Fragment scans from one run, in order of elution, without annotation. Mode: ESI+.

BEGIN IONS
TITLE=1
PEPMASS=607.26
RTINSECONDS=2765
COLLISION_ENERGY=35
607.04 999
END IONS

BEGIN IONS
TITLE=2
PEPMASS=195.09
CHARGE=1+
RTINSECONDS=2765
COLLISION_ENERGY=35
166.91 1
176.93 1
194.73 999
END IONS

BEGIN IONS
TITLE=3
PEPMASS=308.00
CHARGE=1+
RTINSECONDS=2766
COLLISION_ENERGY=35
98.90 1
110.86 1
122.91 1
136.91 1
138.94 1
139.86 1
145.82 1
186.10 1
235.15 1
248.78 1
249.89 1
257.82 1
266.80 1
272.85 1
279.70 1
280.93 1
290.35 1
290.97 1
307.62 999
END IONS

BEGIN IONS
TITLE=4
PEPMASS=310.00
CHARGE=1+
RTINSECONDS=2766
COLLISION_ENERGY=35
163.79 1
171.99 1
179.93 1
223.89 1
230.99 1
263.85 1
264.74 1
268.96 1
274.03 1
278.32 1
281.75 1
289.93 1
291.77 2
292.68 2
309.65 999
END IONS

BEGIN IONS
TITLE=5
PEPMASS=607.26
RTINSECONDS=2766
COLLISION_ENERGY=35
606.95 999
END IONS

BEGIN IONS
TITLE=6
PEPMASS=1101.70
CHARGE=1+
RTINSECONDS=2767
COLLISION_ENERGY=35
485.01 62
485.96 64
486.93 23
607.07 29
608.09 32
647.06 117
647.98 181
664.99 585
665.96 999
746.08 30
835.15 38
860.05 53
875.52 40
891.32 28
892.26 130
893.10 194
971.17 47
989.02 34
1043.39 134
1044.15 563
1084.28 473
1085.35 24
END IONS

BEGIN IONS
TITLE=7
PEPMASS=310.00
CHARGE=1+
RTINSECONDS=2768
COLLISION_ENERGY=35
159.94 1
164.87 1
169.84 1
193.96 1
227.82 1
249.98 1
251.75 1
266.98 1
268.80 2
273.79 1
281.79 1
282.75 1
291.82 3
292.84 1
301.10 1
309.60 999
END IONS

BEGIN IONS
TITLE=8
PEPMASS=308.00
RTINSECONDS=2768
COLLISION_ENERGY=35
152.96 1
171.07 1
180.83 1
184.81 1
192.97 1
235.04 1
240.04 1
244.78 1
245.92 1
249.86 1
261.95 1
262.77 1
266.84 1
272.70 1
279.95 1
281.76 1
283.28 1
286.28 1
287.22 1
289.70 3
290.69 1
307.64 999
END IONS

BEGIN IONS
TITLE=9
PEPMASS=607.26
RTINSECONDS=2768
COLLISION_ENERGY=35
607.00 999
END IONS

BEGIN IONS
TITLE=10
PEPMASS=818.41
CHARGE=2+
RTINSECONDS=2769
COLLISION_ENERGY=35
471.95 27
472.92 9
570.91 14
642.07 9
680.13 19
736.32 78
737.09 33
744.31 15
786.49 203
787.28 109
809.51 138
810.36 254
811.32 21
818.09 999
994.17 9
1065.22 13
1066.26 13
1164.26 37
1165.26 33
1166.32 17
1358.30 9
1359.36 11
END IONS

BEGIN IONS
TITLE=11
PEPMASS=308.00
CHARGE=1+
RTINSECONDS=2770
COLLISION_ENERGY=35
307.70 999
END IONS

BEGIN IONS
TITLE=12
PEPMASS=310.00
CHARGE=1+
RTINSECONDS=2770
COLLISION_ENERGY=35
309.66 999
END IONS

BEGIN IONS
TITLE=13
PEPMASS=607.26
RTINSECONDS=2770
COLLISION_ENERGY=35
606.95 999
END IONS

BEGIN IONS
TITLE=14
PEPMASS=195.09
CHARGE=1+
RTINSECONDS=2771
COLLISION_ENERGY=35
132.82 1
138.82 1
194.69 999
END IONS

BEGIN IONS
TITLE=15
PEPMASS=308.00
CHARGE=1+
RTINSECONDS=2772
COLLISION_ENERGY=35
108.88 1
157.05 1
234.08 1
246.73 1
249.81 1
271.96 1
272.79 1
288.05 1
288.69 1
289.89 1
290.87 1
299.29 1
307.64 999
END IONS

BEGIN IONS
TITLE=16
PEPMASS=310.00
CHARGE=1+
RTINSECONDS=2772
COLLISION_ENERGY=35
309.67 999
END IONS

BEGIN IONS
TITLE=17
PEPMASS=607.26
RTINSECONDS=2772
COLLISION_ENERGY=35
606.95 999
END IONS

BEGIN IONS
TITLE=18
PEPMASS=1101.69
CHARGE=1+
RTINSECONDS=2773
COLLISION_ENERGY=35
338.85 22
484.99 69
485.98 72
514.14 22
598.08 29
599.08 24
606.98 49
608.07 37
647.12 151
648.09 149
664.95 711
665.98 999
834.22 36
835.16 28
860.08 49
876.13 41
892.08 183
893.16 280
971.04 70
1043.58 205
1044.27 575
1084.23 628
END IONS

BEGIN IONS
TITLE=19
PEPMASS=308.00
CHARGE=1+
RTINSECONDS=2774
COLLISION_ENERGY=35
136.97 70
167.84 22
223.98 57
239.95 45
248.73 51
258.76 47
265.76 999
280.76 21
284.71 104
289.79 290
290.78 716
295.84 73
END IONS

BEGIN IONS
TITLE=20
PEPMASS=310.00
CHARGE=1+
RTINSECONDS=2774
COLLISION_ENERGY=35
309.66 999
END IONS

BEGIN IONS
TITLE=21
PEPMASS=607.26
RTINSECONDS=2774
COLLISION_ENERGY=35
606.97 999
END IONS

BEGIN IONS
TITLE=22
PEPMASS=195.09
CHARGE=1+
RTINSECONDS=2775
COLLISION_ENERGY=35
150.98 618
152.86 462
176.81 999
END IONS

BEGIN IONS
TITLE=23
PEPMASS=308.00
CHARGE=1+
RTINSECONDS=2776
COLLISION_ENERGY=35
141.82 1
201.86 1
222.94 1
229.80 1
239.81 1
260.99 1
271.78 1
279.89 1
289.80 2
290.80 2
292.70 1
302.08 1
307.61 999
END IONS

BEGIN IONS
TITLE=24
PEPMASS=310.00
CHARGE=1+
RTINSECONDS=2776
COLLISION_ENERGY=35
169.15 1
172.01 1
240.11 1
250.80 1
251.96 1
263.16 1
263.76 1
268.81 1
281.96 1
291.70 3
292.80 1
294.83 1
309.64 999
END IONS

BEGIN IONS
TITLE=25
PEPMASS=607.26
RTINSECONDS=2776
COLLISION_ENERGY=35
607.04 999
END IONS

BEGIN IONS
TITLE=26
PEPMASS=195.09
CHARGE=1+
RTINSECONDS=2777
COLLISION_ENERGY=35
134.83 999
176.97 428
END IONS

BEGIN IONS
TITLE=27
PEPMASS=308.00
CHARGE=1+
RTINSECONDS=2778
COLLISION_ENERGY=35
168.92 1
203.89 1
218.80 1
234.07 1
234.89 1
245.01 1
245.82 1
262.81 1
263.96 1
265.19 2
265.79 4
269.91 1
272.82 1
279.84 1
290.74 1
295.78 1
307.62 999
END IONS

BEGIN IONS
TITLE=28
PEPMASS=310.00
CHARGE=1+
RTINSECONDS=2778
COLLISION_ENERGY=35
153.96 1
166.98 1
218.76 1
230.97 1
243.81 1
250.81 1
263.88 1
268.77 1
281.83 1
288.77 1
291.73 2
292.92 1
300.72 1
309.62 999
END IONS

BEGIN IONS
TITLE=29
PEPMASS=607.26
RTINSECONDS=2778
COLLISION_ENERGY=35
607.02 999
END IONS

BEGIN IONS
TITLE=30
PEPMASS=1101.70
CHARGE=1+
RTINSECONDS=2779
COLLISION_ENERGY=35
485.01 61
485.87 102
486.93 27
599.20 31
607.06 37
608.05 70
646.93 144
648.11 167
664.96 639
665.95 999
746.01 25
835.05 45
859.36 26
860.22 58
874.70 28
892.21 153
893.04 219
971.19 45
1043.44 94
1044.15 611
1084.24 559
END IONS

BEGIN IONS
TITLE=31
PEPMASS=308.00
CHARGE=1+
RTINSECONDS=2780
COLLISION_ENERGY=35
176.86 1
197.84 1
200.90 1
242.78 1
249.01 1
262.96 1
265.74 4
266.77 1
279.72 1
280.79 1
284.19 1
289.78 2
290.69 1
307.66 999
END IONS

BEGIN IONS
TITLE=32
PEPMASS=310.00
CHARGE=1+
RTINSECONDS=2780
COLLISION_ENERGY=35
162.86 1
165.89 1
197.92 1
208.12 1
230.84 1
235.84 1
250.99 1
263.74 1
266.17 1
274.92 1
280.79 1
281.77 1
289.31 1
291.05 2
291.98 3
293.02 1
309.62 999
END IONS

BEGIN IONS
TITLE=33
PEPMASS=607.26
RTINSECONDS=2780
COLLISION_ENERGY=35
606.99 999
END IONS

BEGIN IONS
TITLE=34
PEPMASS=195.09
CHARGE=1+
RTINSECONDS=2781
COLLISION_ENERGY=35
194.71 999
END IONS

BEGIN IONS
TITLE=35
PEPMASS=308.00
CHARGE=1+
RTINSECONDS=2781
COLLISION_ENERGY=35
136.83 1
192.77 1
209.83 1
233.80 1
248.81 1
260.95 1
271.15 1
272.18 1
272.83 1
287.23 1
287.91 1
289.84 2
290.82 2
292.35 1
295.69 1
307.64 999
END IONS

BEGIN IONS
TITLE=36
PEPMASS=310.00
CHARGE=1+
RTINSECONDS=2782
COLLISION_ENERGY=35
111.91 1
239.79 1
250.19 1
250.79 1
251.99 1
259.33 1
263.90 1
265.85 1
268.85 1
273.92 1
281.85 1
283.07 1
286.85 1
289.77 1
290.84 1
291.81 4
292.77 1
309.64 999
END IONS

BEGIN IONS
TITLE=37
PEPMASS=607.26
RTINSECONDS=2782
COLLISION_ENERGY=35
607.01 999
END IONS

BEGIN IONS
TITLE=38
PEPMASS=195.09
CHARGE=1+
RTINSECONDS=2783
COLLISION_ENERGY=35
134.95 326
151.17 210
174.21 351
176.79 999
END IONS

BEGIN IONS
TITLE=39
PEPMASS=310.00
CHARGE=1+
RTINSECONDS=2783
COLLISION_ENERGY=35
309.67 999
END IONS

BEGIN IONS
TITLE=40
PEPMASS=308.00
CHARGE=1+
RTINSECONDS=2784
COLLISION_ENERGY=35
140.90 1
178.84 1
191.87 1
214.23 1
227.01 1
234.26 1
247.89 1
248.98 1
266.71 1
271.99 1
280.86 1
284.75 1
289.72 1
290.74 1
307.63 999
END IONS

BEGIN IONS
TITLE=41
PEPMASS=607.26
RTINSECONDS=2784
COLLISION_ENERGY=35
606.99 999
END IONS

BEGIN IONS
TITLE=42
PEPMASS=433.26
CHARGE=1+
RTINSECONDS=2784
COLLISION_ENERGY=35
146.77 27
214.91 77
232.85 179
250.79 999
268.71 524
414.11 29
414.72 187
415.62 33
END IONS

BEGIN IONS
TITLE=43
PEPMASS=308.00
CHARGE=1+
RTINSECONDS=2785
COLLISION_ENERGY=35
193.85 1
196.01 1
233.29 1
234.98 1
259.31 1
265.71 6
271.93 1
272.75 1
276.80 1
279.83 1
285.11 1
289.74 1
290.71 1
298.09 1
300.10 1
307.65 999
END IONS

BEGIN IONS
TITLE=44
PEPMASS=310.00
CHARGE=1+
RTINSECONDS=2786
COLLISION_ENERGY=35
309.68 999
END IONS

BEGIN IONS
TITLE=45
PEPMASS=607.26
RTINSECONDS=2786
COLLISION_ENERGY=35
607.01 999
END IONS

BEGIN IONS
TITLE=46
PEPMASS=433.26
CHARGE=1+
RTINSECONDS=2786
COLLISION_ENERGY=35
146.65 23
214.86 98
232.87 154
250.76 999
268.17 113
268.84 383
414.69 212
432.90 186
END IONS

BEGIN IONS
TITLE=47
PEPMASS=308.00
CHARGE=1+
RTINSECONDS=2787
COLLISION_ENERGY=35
129.84 1
168.97 1
174.85 1
213.84 1
248.00 1
249.00 1
261.75 1
279.75 1
280.75 1
285.00 1
287.84 1
289.83 2
290.78 2
307.65 999
END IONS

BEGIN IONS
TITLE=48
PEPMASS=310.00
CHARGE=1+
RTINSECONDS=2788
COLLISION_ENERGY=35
109.01 1
168.95 1
170.84 1
221.98 1
227.83 1
250.87 1
268.70 1
281.78 1
289.25 1
290.83 1
291.87 3
292.74 1
299.86 1
301.14 1
307.02 1
309.65 999
END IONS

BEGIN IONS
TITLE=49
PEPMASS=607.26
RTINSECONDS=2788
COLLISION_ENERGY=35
606.93 999
END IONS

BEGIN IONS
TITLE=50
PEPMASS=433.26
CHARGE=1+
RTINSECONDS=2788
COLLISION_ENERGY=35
146.69 42
154.68 23
214.76 88
232.81 167
250.85 999
268.08 81
268.83 432
413.99 30
414.71 202
END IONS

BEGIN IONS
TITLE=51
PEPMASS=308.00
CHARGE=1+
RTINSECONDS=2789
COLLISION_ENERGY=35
120.83 1
140.97 1
168.94 1
197.91 1
233.89 1
248.82 1
254.00 1
262.84 1
266.83 1
267.78 1
272.23 1
281.87 1
287.93 1
289.02 1
289.77 1
290.68 1
291.36 1
305.00 1
307.63 999
END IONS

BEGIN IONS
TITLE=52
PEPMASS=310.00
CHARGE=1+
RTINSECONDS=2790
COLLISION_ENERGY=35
111.89 41
123.92 33
154.97 24
222.02 95
245.84 39
249.12 62
251.92 80
263.73 60
274.82 154
281.81 247
290.72 52
291.77 999
292.87 533
298.07 80
END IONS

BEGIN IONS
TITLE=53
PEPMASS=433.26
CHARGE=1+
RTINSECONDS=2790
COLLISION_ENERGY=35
146.65 25
214.83 92
232.96 157
250.83 999
268.67 429
414.04 25
414.73 167
432.87 145
END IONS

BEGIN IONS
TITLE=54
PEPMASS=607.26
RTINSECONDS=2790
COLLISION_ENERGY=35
607.01 999
END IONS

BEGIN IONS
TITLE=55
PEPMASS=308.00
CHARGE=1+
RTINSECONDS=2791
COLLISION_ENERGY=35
98.87 1
203.91 1
213.86 1
244.97 1
261.98 1
266.74 1
272.91 1
290.73 2
307.61 999
END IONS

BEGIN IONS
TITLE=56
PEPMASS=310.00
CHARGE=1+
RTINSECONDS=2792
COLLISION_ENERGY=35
106.87 60
148.83 48
159.00 63
191.93 182
211.87 73
234.22 173
251.90 491
262.28 39
265.93 131
281.77 148
292.26 999
293.10 113
300.69 68
END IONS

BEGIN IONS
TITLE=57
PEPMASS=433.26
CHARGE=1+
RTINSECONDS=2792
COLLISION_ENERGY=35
146.73 30
214.84 76
232.81 152
250.87 999
268.69 451
414.71 209
END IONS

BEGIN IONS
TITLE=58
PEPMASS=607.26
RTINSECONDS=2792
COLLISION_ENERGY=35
607.03 999
END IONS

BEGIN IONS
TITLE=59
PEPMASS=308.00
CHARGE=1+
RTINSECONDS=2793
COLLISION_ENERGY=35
307.67 999
END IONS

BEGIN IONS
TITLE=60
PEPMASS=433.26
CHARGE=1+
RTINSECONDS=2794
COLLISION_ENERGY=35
146.70 35
214.92 90
232.80 134
250.87 999
268.19 100
268.82 378
414.70 244
432.95 80
END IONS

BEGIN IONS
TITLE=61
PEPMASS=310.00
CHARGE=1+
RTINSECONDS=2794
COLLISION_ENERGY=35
213.82 1
228.92 1
249.91 1
251.78 1
264.02 1
269.14 1
272.19 1
274.82 1
281.72 1
285.69 1
288.92 1
291.07 1
291.83 2
301.26 1
302.01 1
306.25 1
309.66 999
END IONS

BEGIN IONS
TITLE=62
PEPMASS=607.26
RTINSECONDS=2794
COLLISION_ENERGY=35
607.02 999
END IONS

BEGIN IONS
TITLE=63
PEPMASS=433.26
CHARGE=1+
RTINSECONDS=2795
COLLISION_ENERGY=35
146.72 33
164.69 22
214.81 95
232.87 157
250.79 999
268.63 502
414.72 239
432.87 115
END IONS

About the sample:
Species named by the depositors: Solanum lycopersicum
Instrument: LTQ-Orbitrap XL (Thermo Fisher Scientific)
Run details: cultivar: Micro-Tom; ecotype: Micro-Tom; dev stage: stage 1 fruit; tissue: fruit; organism: Solanum lycopersicum
Dataset: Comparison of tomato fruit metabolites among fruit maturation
